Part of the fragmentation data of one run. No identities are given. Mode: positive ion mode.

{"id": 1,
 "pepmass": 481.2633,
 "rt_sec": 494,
 "mz": [84.987,105.920,140.917,214.915,248.896,250.939,302.977,312.816,314.354,332.230,343.336,360.390,368.900,368.992,426.415,461.242,478.298,481.262],
 "intensity": [11,12,24,12,15,11,11,11,12,11,11,11,12,13,11,11,14,100]}

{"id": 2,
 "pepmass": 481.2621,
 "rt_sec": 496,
 "mz": [158.082,172.093,192.910,214.918,230.889,248.906,252.933,262.853,275.866,329.371,340.858,381.351,387.892,411.911,413.035,467.986,471.920,481.262],
 "intensity": [12,20,12,20,11,15,10,10,10,10,10,10,11,10,11,10,11,100]}

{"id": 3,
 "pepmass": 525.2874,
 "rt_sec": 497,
 "mz": [158.928,204.942,214.915,232.926,240.923,250.940,261.974,320.976,411.419,427.479,441.132,442.137,459.136,474.247,477.842,480.836,509.097,525.289],
 "intensity": [16,12,19,16,12,17,14,12,13,13,13,14,21,12,15,14,13,100]}

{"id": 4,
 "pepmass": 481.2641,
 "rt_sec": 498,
 "mz": [179.129,202.892,207.053,230.889,232.928,240.149,260.875,261.105,265.043,266.915,312.380,319.013,351.856,375.342,391.034,394.276,408.843,481.262],
 "intensity": [13,14,14,26,13,13,16,13,14,14,14,15,14,15,13,16,14,100]}

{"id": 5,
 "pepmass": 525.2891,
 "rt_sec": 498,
 "mz": [65.925,204.891,214.916,248.902,249.112,250.938,253.078,324.992,325.357,329.262,360.020,379.893,432.326,438.081,440.402,459.131,517.247,525.288],
 "intensity": [15,15,17,15,16,19,18,17,16,17,15,15,15,15,17,18,16,100]}

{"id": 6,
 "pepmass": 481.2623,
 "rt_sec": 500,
 "mz": [147.953,172.094,176.083,211.941,214.919,230.891,248.903,266.912,284.896,318.126,321.126,333.852,358.796,374.857,385.828,413.361,430.019,481.261],
 "intensity": [9,13,10,12,21,14,12,12,10,11,13,10,11,12,10,11,10,100]}

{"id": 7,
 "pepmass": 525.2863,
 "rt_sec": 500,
 "mz": [129.104,172.093,174.898,232.926,271.093,306.826,331.216,333.143,347.181,349.221,397.730,410.762,432.888,445.838,454.780,459.134,504.747,525.287],
 "intensity": [11,12,16,18,13,13,13,11,15,12,12,15,12,11,11,12,14,100]}

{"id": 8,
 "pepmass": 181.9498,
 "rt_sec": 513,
 "mz": [97.968,98.934,98.972,100.931,105.053,105.067,112.063,113.964,117.937,118.940,128.937,139.962,140.949,141.953,142.065,148.105,164.951,168.906],
 "intensity": [100,8,13,12,8,12,9,23,7,12,9,17,14,13,8,9,8,9]}

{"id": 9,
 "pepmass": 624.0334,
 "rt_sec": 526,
 "mz": [477.993,540.008,558.022,622.030],
 "intensity": [10,13,7,100]}

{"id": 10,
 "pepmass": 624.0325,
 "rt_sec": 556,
 "mz": [393.970,455.989,477.987,540.004,558.015,622.029],
 "intensity": [5,5,5,11,7,100]}

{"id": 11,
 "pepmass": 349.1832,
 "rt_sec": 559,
 "mz": [110.971,111.069,120.084,130.979,140.077,144.960,158.085,171.031,180.045,190.082,236.892,238.925,245.080,246.081,267.066,278.859,283.074,349.179],
 "intensity": [11,11,13,11,11,13,14,12,11,13,11,13,14,13,17,12,15,100]}

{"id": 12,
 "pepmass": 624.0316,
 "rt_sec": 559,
 "mz": [455.985,477.989,540.005,558.015,622.028],
 "intensity": [6,7,18,9,100]}

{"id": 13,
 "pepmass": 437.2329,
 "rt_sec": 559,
 "mz": [158.081,170.006,172.095,199.057,207.027,216.006,218.112,228.908,254.075,270.959,280.035,343.200,373.846,374.107,377.189,388.864,403.834,437.236],
 "intensity": [11,10,14,10,10,11,13,10,10,10,11,10,11,10,12,12,11,100]}

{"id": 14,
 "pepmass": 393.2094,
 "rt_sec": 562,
 "mz": [119.073,149.025,150.030,150.059,192.064,257.907,280.341,285.089,295.929,308.133,310.161,311.166,312.858,329.173,360.904,363.230,365.195,393.209],
 "intensity": [9,14,8,8,11,10,8,10,8,8,9,9,9,16,9,8,8,100]}

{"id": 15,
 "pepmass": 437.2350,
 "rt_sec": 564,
 "mz": [53.027,130.089,141.960,158.087,172.097,205.155,240.078,248.896,277.069,284.038,292.179,331.213,333.863,360.881,373.807,407.722,416.478,437.235],
 "intensity": [5,4,4,4,7,4,9,5,4,5,4,4,5,5,4,4,5,100]}

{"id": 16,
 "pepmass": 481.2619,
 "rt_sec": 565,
 "mz": [154.067,158.077,172.095,209.026,236.867,240.988,253.087,265.924,284.178,328.920,331.115,337.994,338.989,352.125,368.050,412.738,435.087,481.261],
 "intensity": [3,5,3,3,3,4,3,3,3,3,3,3,4,3,3,3,4,100]}

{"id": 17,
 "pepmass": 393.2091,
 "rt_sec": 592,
 "mz": [78.874,141.128,149.026,159.005,180.053,196.976,204.072,230.112,237.027,283.084,285.094,295.860,298.959,309.177,311.177,311.899,329.089,393.210],
 "intensity": [11,10,15,10,12,10,10,11,10,15,10,10,10,11,10,11,12,100]}

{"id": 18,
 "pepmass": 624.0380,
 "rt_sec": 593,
 "mz": [477.990,540.005,558.017,622.029],
 "intensity": [6,19,6,100]}

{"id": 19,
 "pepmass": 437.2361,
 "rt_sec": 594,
 "mz": [125.904,145.011,146.976,170.922,172.099,214.091,228.058,231.018,238.986,247.093,250.036,279.148,310.154,331.220,391.833,395.165,411.113,437.235],
 "intensity": [11,10,12,13,16,13,11,13,11,11,11,11,13,19,11,13,12,100]}

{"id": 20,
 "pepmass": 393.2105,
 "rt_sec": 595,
 "mz": [97.036,148.922,149.023,165.053,200.859,201.051,237.002,238.105,240.017,258.866,264.173,279.913,287.038,307.136,328.189,329.183,331.221,393.209],
 "intensity": [16,16,25,15,15,15,15,15,17,16,15,16,15,15,16,16,25,100]}

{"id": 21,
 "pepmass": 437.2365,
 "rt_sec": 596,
 "mz": [44.990,137.093,149.050,180.988,192.077,193.967,222.111,240.103,244.252,250.921,261.013,298.970,308.050,311.173,313.216,335.161,352.200,437.234],
 "intensity": [9,9,9,8,8,9,8,8,9,9,9,10,8,8,10,10,9,100]}

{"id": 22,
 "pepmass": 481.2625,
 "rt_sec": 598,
 "mz": [157.074,176.083,192.949,197.884,201.852,238.913,246.920,253.135,255.036,257.104,267.092,295.020,296.915,333.936,353.163,436.170,438.286,481.261],
 "intensity": [11,8,8,8,8,8,9,8,8,9,12,9,8,8,10,8,8,100]}

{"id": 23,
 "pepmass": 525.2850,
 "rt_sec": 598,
 "mz": [139.952,200.932,226.951,245.085,284.906,284.933,293.043,317.067,317.177,331.217,341.218,342.122,346.038,408.939,419.010,422.925,439.114,525.287],
 "intensity": [10,8,9,10,8,9,10,8,9,9,10,9,10,11,8,9,9,100]}

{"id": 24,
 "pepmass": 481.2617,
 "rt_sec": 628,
 "mz": [130.100,145.066,172.096,209.023,210.082,211.144,223.206,240.080,256.260,264.209,269.172,345.233,437.184,438.761,442.257,479.246,479.674,481.263],
 "intensity": [6,6,11,6,6,6,6,6,6,6,7,6,6,6,6,7,7,100]}

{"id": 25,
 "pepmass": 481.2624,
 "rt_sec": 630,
 "mz": [111.028,153.092,172.094,173.013,175.111,183.118,210.999,223.099,224.115,249.105,285.111,315.187,328.293,343.235,351.197,379.061,478.277,481.261],
 "intensity": [5,5,10,5,6,7,5,5,5,8,6,5,5,5,5,5,8,100]}

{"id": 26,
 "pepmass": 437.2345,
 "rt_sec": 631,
 "mz": [97.100,107.090,128.982,142.941,175.003,184.887,198.071,213.028,295.075,311.166,354.947,357.265,378.194,383.337,413.183,435.216,435.309,437.236],
 "intensity": [6,6,8,6,7,9,8,6,8,7,7,8,7,6,7,6,7,100]}

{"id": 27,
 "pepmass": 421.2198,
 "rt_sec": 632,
 "mz": [93.038,133.974,137.110,146.981,167.970,177.018,238.164,239.171,244.165,252.127,254.094,267.126,359.226,360.870,363.160,406.187,419.260,421.219],
 "intensity": [9,11,13,9,9,9,9,9,11,10,9,9,12,9,9,9,10,100]}

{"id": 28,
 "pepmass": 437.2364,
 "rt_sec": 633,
 "mz": [121.106,182.044,184.894,205.013,212.083,215.029,220.110,227.071,238.879,241.127,266.138,315.191,368.805,391.247,400.247,414.753,435.207,437.235],
 "intensity": [6,5,9,6,7,7,6,6,5,7,6,7,7,5,5,6,5,100]}

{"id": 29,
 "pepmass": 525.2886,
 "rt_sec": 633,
 "mz": [109.099,130.084,131.054,163.004,172.098,199.018,218.112,226.105,249.110,254.101,275.075,280.225,301.141,309.255,326.193,381.091,444.806,525.287],
 "intensity": [5,5,5,5,5,5,6,5,5,13,5,5,12,5,5,5,5,100]}

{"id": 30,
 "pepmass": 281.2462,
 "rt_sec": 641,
 "mz": [96.084,121.034,121.103,146.995,149.023,150.027,151.033,157.099,158.075,186.116,197.066,203.876,219.173,233.897,234.981,237.122,251.169,264.148],
 "intensity": [11,13,9,9,100,28,10,9,11,11,9,9,9,8,10,10,9,9]}

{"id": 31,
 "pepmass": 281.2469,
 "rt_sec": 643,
 "mz": [97.061,101.055,109.098,121.027,121.100,122.028,134.098,135.120,149.023,150.026,155.103,157.094,164.145,165.092,174.900,211.118,217.159,267.167],
 "intensity": [8,8,8,9,9,8,9,10,100,26,8,8,8,8,8,8,9,8]}

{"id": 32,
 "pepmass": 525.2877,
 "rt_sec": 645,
 "mz": [136.060,184.888,189.122,231.145,252.866,254.097,255.096,297.086,301.205,381.316,409.301,439.848,459.425,477.377,481.281,495.855,523.585,525.287],
 "intensity": [7,10,6,6,7,8,6,6,6,7,6,7,7,6,7,7,9,100]}

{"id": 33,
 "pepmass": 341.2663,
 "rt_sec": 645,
 "mz": [85.106,119.084,133.096,137.096,150.128,162.902,169.998,172.135,179.002,190.047,193.095,223.215,225.152,229.116,273.218,297.172,299.204,341.266],
 "intensity": [12,10,11,10,10,9,15,10,13,12,10,12,10,11,10,10,11,100]}

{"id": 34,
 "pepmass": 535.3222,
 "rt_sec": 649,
 "mz": [126.029,175.153,184.884,209.107,212.095,221.117,254.096,254.121,348.260,348.294,367.120,393.263,394.174,489.352,489.396,531.637,533.411,535.328],
 "intensity": [15,14,21,13,13,14,24,16,17,15,13,13,17,16,15,13,25,100]}

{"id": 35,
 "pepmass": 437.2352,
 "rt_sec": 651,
 "mz": [93.067,106.101,137.058,169.095,172.026,179.143,191.180,209.023,213.104,267.125,302.147,305.244,320.222,329.169,345.946,435.276,435.311,437.236],
 "intensity": [6,7,7,7,7,8,6,7,6,7,7,7,7,7,6,12,17,100]}

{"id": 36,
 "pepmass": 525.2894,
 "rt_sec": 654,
 "mz": [129.070,137.131,149.133,172.094,184.888,185.885,191.032,249.115,251.187,252.877,285.810,341.163,361.214,395.786,431.434,477.842,480.346,525.289],
 "intensity": [9,12,10,22,14,11,9,10,10,9,10,10,10,9,9,9,13,100]}

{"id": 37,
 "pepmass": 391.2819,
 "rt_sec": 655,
 "mz": [95.087,109.104,134.096,145.140,162.906,173.091,184.888,188.090,193.007,203.182,205.164,235.072,235.155,251.030,289.251,301.260,389.255,389.338],
 "intensity": [47,50,100,45,57,53,56,51,52,59,48,62,44,51,54,48,69,60]}

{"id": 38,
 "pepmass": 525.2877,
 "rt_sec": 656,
 "mz": [108.870,149.132,154.114,172.094,184.884,185.893,190.902,252.873,285.074,327.038,418.323,472.029,480.170,489.572,505.279,522.598,523.596,525.288],
 "intensity": [6,8,7,12,10,6,6,10,6,6,6,6,7,6,7,7,8,100]}

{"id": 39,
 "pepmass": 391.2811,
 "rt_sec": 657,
 "mz": [134.097,137.135,139.006,146.097,148.103,158.080,159.009,172.097,177.058,184.886,200.975,228.136,275.124,276.164,389.213,389.301,389.335,391.278],
 "intensity": [100,32,33,35,35,46,36,54,35,66,32,36,36,33,38,50,33,72]}

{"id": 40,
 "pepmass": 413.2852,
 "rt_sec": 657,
 "mz": [111.082,121.106,123.124,132.046,151.147,184.886,252.093,255.106,275.124,281.081,299.252,328.254,343.296,345.173,346.238,371.256,410.470,413.286],
 "intensity": [15,15,13,12,14,27,14,12,17,14,12,15,13,15,12,12,18,100]}

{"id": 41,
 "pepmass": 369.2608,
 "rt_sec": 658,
 "mz": [95.008,137.133,147.118,161.114,163.075,172.101,178.040,184.887,185.886,188.871,199.964,271.198,274.044,305.286,327.229,330.306,355.180,369.261],
 "intensity": [9,11,11,11,8,8,10,18,9,10,10,8,8,9,20,8,8,100]}

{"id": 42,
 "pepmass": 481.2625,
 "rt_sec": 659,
 "mz": [153.129,163.004,172.100,184.888,185.890,186.113,255.027,278.202,284.811,343.213,344.228,391.170,423.253,425.325,432.186,458.029,461.400,481.263],
 "intensity": [9,8,7,8,7,8,7,7,10,13,8,7,7,7,7,7,7,100]}

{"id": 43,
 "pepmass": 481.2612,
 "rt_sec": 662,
 "mz": [181.154,184.888,191.145,200.870,210.918,240.092,263.124,272.165,276.074,282.850,299.192,315.264,341.101,345.240,365.184,416.162,479.371,481.261],
 "intensity": [6,6,8,8,8,7,6,7,7,7,6,6,6,7,6,6,6,100]}

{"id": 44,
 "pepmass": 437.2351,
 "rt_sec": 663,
 "mz": [107.084,110.106,139.079,148.113,173.109,184.889,196.054,226.952,230.985,253.883,268.123,303.147,315.183,318.282,344.963,357.197,434.403,437.236],
 "intensity": [6,6,6,7,7,14,6,8,7,7,7,6,7,6,6,7,7,100]}

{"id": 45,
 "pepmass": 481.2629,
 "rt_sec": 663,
 "mz": [133.062,146.912,172.100,184.891,185.891,198.194,206.013,247.909,254.094,271.054,343.222,347.204,358.201,363.203,390.375,443.423,479.250,481.262],
 "intensity": [5,11,5,7,6,5,6,5,6,6,5,5,6,5,5,5,6,100]}

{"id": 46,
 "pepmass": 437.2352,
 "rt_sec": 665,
 "mz": [120.078,128.953,133.101,137.098,159.079,162.999,167.108,178.191,184.887,186.887,205.908,227.227,252.880,296.329,301.125,327.221,390.292,437.236],
 "intensity": [10,7,7,8,7,8,8,8,23,7,8,8,9,7,7,8,8,100]}

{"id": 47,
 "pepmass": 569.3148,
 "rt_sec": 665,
 "mz": [123.045,162.910,164.000,182.893,184.889,213.080,220.913,226.951,270.230,278.942,284.283,302.296,312.332,327.228,335.216,344.797,359.173,569.313],
 "intensity": [13,12,9,10,11,10,10,32,9,11,9,10,9,9,9,9,9,100]}

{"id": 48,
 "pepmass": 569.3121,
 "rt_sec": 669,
 "mz": [62.071,118.084,124.942,158.960,172.096,184.891,190.102,226.955,228.960,286.819,315.189,397.738,431.380,467.028,566.340,567.290,567.325,569.315],
 "intensity": [12,12,12,17,11,23,11,16,12,12,12,11,12,12,11,25,11,100]}

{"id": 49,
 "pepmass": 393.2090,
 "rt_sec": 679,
 "mz": [126.983,135.117,145.023,155.145,157.011,173.013,174.989,184.886,188.996,190.999,205.244,207.102,214.863,254.107,299.895,329.165,351.197,393.210],
 "intensity": [10,16,9,10,9,8,12,13,8,8,10,11,9,8,8,10,11,100]}

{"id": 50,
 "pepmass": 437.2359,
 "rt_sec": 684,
 "mz": [125.031,130.084,138.059,149.131,167.010,172.000,184.890,195.120,195.831,206.019,213.008,215.898,266.128,300.081,311.128,325.777,390.174,437.234],
 "intensity": [8,9,9,8,12,10,8,8,9,10,8,8,8,8,12,9,8,100]}

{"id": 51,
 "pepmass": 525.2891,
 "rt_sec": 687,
 "mz": [181.898,184.888,184.984,210.967,252.875,258.847,269.113,321.917,334.819,344.770,346.881,382.866,398.979,419.738,442.799,522.204,523.276,525.287],
 "intensity": [6,14,6,5,14,6,6,6,7,7,6,6,6,6,6,8,6,100]}

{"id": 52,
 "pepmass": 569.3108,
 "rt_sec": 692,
 "mz": [120.985,184.096,184.894,203.068,224.011,226.955,252.999,288.869,288.917,298.863,306.217,375.755,394.861,416.771,437.242,439.718,540.358,569.315],
 "intensity": [8,8,16,10,8,11,9,11,9,9,8,8,9,8,8,10,9,100]}

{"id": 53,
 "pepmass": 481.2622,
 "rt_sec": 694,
 "mz": [101.061,133.980,165.163,172.098,184.892,189.002,212.089,223.093,254.099,255.106,284.169,356.811,407.181,415.928,419.247,439.160,479.234,481.261],
 "intensity": [7,7,9,7,8,6,7,7,9,7,6,10,6,7,9,7,6,100]}

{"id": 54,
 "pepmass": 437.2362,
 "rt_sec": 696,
 "mz": [130.082,160.076,165.125,172.098,181.050,181.085,185.886,196.140,197.054,210.085,213.047,226.066,240.081,333.163,351.082,360.700,365.796,437.235],
 "intensity": [8,7,8,8,8,8,7,8,7,9,18,7,14,7,7,8,7,100]}

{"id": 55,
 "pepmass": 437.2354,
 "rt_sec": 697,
 "mz": [95.085,131.095,155.043,158.088,158.961,161.058,162.905,180.951,187.027,212.089,218.130,257.907,311.117,325.841,333.155,340.795,351.126,437.235],
 "intensity": [7,7,9,7,9,10,7,7,8,9,8,7,10,7,7,7,9,100]}

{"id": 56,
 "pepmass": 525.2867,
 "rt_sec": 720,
 "mz": [154.974,191.100,200.032,207.045,213.089,250.941,273.928,320.823,327.228,329.179,342.938,354.924,370.900,406.791,408.774,459.128,468.192,525.287],
 "intensity": [10,9,9,9,9,16,9,9,10,11,9,9,8,9,9,11,9,100]}

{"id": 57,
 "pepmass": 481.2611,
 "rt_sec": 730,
 "mz": [52.082,158.923,172.101,192.913,204.935,214.917,230.888,238.917,248.898,250.939,314.957,331.048,353.394,366.830,379.842,458.739,459.138,481.259],
 "intensity": [12,11,10,13,15,33,15,9,17,15,12,13,10,10,10,12,9,100]}

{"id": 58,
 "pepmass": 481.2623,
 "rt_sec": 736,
 "mz": [144.993,172.097,180.983,197.130,230.888,232.925,250.940,268.083,295.895,299.001,314.884,361.849,369.825,374.357,381.833,400.005,400.033,481.262],
 "intensity": [11,16,12,17,16,21,13,11,11,13,11,10,10,12,11,13,16,100]}

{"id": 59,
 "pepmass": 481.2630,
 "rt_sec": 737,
 "mz": [182.959,186.912,192.919,196.957,212.028,214.917,222.944,232.924,249.065,307.349,330.863,346.430,359.335,387.836,388.127,402.968,429.829,481.262],
 "intensity": [12,15,12,13,12,18,12,16,12,13,13,14,14,12,12,25,14,100]}

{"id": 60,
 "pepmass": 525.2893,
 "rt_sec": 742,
 "mz": [143.116,153.973,172.101,198.127,211.152,320.830,372.349,380.327,390.886,399.425,407.494,411.920,414.943,459.130,463.748,469.820,497.263,525.288],
 "intensity": [12,11,11,10,11,13,11,10,11,11,12,11,12,12,11,14,11,100]}

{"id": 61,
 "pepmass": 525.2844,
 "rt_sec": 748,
 "mz": [114.977,119.045,161.983,176.973,275.985,292.839,299.039,319.060,330.021,331.210,385.828,412.840,432.105,436.959,461.165,491.438,495.744,525.289],
 "intensity": [11,9,9,9,10,11,9,9,9,9,10,9,9,9,9,9,9,100]}

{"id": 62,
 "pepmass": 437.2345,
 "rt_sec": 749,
 "mz": [129.104,129.991,144.992,182.006,198.046,202.876,211.022,240.080,241.016,252.127,309.153,315.060,329.876,346.378,360.319,417.140,427.705,437.235],
 "intensity": [13,11,11,11,12,10,11,12,11,13,20,13,11,12,11,11,11,100]}

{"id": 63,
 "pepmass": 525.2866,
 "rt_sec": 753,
 "mz": [110.077,146.131,158.085,185.171,217.121,238.065,267.079,296.059,306.861,323.792,342.324,354.378,364.804,372.440,374.823,407.803,438.673,525.290],
 "intensity": [16,22,15,14,14,16,14,13,16,16,17,17,15,14,16,14,14,100]}

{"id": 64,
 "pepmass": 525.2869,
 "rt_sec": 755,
 "mz": [110.072,158.078,240.877,333.863,349.207,361.901,388.186,392.412,402.262,405.786,409.856,413.830,436.760,459.127,486.862,507.229,520.036,525.290],
 "intensity": [12,11,11,13,17,12,16,11,12,12,15,11,16,12,11,14,14,100]}

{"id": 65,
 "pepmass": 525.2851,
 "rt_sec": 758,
 "mz": [217.055,240.023,245.047,245.816,257.078,261.036,296.914,300.929,318.786,365.860,366.297,395.445,406.114,425.800,440.120,442.423,455.068,525.285],
 "intensity": [16,16,15,15,14,14,14,14,20,16,14,19,17,14,19,15,16,100]}

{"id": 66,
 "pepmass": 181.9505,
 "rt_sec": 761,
 "mz": [97.967,100.927,101.955,105.042,113.964,114.958,117.941,118.945,125.892,131.975,136.933,136.956,141.955,150.003,152.951,153.143,163.021,170.912],
 "intensity": [100,14,8,9,31,8,10,15,8,10,8,9,8,8,10,10,8,8]}

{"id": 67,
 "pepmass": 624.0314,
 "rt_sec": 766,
 "mz": [393.971,415.971,540.006,558.014,622.029],
 "intensity": [4,4,13,5,100]}

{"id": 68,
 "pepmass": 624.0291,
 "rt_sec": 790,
 "mz": [393.971,413.973,477.987,540.004,558.019,622.029],
 "intensity": [5,4,4,16,4,100]}

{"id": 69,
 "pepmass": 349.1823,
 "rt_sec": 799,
 "mz": [117.978,136.933,145.987,163.105,183.016,204.001,207.030,209.026,227.007,248.009,252.146,267.080,285.086,287.024,292.863,303.122,346.116,349.183],
 "intensity": [14,12,12,16,13,12,12,11,11,12,14,18,18,11,13,13,12,100]}

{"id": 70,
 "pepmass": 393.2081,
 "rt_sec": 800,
 "mz": [97.970,133.099,165.033,165.135,179.047,214.947,215.933,227.008,239.088,285.093,290.937,302.099,307.139,311.164,329.176,347.181,365.210,393.211],
 "intensity": [6,5,7,5,5,5,6,5,5,5,5,5,5,10,12,5,5,100]}

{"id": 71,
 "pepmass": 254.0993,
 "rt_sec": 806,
 "mz": [101.057,107.065,112.074,112.083,130.086,138.028,140.930,144.033,161.015,164.999,170.128,172.094,184.071,186.108,187.916,211.936,213.914,215.884],
 "intensity": [16,9,10,10,10,11,10,11,11,9,13,100,10,11,10,13,11,9]}

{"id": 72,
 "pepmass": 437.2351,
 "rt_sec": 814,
 "mz": [120.080,132.103,158.074,172.953,175.980,186.037,187.031,215.058,219.064,255.103,266.836,302.016,310.749,310.959,319.397,341.677,371.988,437.235],
 "intensity": [18,15,12,13,12,15,13,12,13,17,12,13,16,14,13,13,13,100]}

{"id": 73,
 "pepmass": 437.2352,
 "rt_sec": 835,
 "mz": [140.071,158.016,196.960,202.998,217.106,226.069,232.935,241.087,245.960,290.178,291.154,321.126,339.125,362.817,364.167,371.973,398.289,437.238],
 "intensity": [10,10,10,10,11,10,10,10,10,10,10,12,10,10,12,10,11,100]}

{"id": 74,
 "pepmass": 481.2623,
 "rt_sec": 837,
 "mz": [119.034,164.964,172.095,189.119,208.995,226.120,235.124,252.121,263.079,265.073,269.127,317.135,331.091,384.171,433.141,436.254,464.244,481.262],
 "intensity": [10,9,15,11,8,10,9,8,12,9,10,8,8,9,8,8,9,100]}

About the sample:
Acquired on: maXis
Study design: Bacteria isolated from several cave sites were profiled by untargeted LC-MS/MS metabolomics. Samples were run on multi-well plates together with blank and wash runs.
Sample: run type: blank
Project: Cave Bacteria Metabolic Profiling
Repository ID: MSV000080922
